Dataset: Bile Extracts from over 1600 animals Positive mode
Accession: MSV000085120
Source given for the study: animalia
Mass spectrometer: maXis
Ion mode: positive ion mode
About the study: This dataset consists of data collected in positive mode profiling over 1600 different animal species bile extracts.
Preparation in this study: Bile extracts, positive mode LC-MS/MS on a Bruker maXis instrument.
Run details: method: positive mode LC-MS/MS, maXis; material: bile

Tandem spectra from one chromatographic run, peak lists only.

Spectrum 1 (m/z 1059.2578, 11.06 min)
158.9658 (207), 226.9482 (720), 294.9439 (85), 355.0632 (169), 357.0646 (85), 362.9162 (107), 430.9178 (125), 447.8737 (91), 447.8995 (157), 1059.2533 (999)

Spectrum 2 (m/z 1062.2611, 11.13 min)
158.9610 (403), 226.9539 (455), 294.9424 (98), 312.0437 (136), 362.9261 (227), 430.9117 (153), 1059.2628 (630), 1060.1583 (163), 1060.2544 (999), 1062.2471 (590)

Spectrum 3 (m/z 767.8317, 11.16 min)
158.9647 (67), 226.9046 (62), 226.9492 (999), 294.9415 (163), 362.9194 (385), 363.9307 (41), 430.8549 (35), 430.9160 (238), 566.8837 (37), 623.4864 (34)

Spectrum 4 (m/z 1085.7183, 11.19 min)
158.9640 (468), 226.9510 (999), 270.9736 (215), 336.9267 (102), 421.2409 (92), 430.9164 (128), 472.8856 (99), 540.8823 (85), 542.9260 (72), 882.7473 (68)

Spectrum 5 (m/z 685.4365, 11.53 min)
213.0268 (54), 226.9430 (66), 254.9748 (52), 274.9608 (58), 276.9486 (57), 301.1953 (49), 343.2220 (120), 344.2334 (64), 685.4364 (999)

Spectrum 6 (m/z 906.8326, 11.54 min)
158.9632 (34), 226.8952 (62), 226.9509 (999), 294.9311 (166), 362.9221 (497), 363.9273 (33), 430.9087 (251), 431.8931 (37), 498.8943 (115), 566.8829 (98)

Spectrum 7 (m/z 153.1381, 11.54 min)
96.0812 (112), 98.0801 (108), 111.0950 (51), 153.1355 (999)

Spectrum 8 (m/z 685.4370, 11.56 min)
158.9579 (69), 226.9530 (103), 293.1727 (48), 428.9455 (50), 685.4346 (999)

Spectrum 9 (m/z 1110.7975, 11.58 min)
158.9617 (144), 226.9491 (999), 362.9159 (536), 363.9285 (189), 430.9101 (772), 431.9168 (172), 498.9009 (404), 566.8884 (275), 702.8666 (156), 770.8632 (122)

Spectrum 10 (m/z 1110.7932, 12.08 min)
158.9642 (380), 226.9508 (999), 362.8683 (148), 362.9256 (581), 430.9079 (719), 498.9020 (329), 566.8898 (339), 634.8354 (140), 634.8845 (165), 702.8701 (192)

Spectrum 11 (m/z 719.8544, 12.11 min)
107.9648 (86), 158.9595 (177), 159.9663 (74), 200.9537 (89), 226.9494 (999), 243.9389 (430), 244.9739 (190), 349.1929 (121), 379.9121 (85), 717.5546 (88)

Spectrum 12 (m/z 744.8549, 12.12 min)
135.0048 (161), 158.9619 (135), 200.9120 (92), 200.9505 (999), 226.9488 (322), 270.9650 (266), 336.8940 (115), 336.9286 (247), 362.9185 (123), 404.9103 (72)
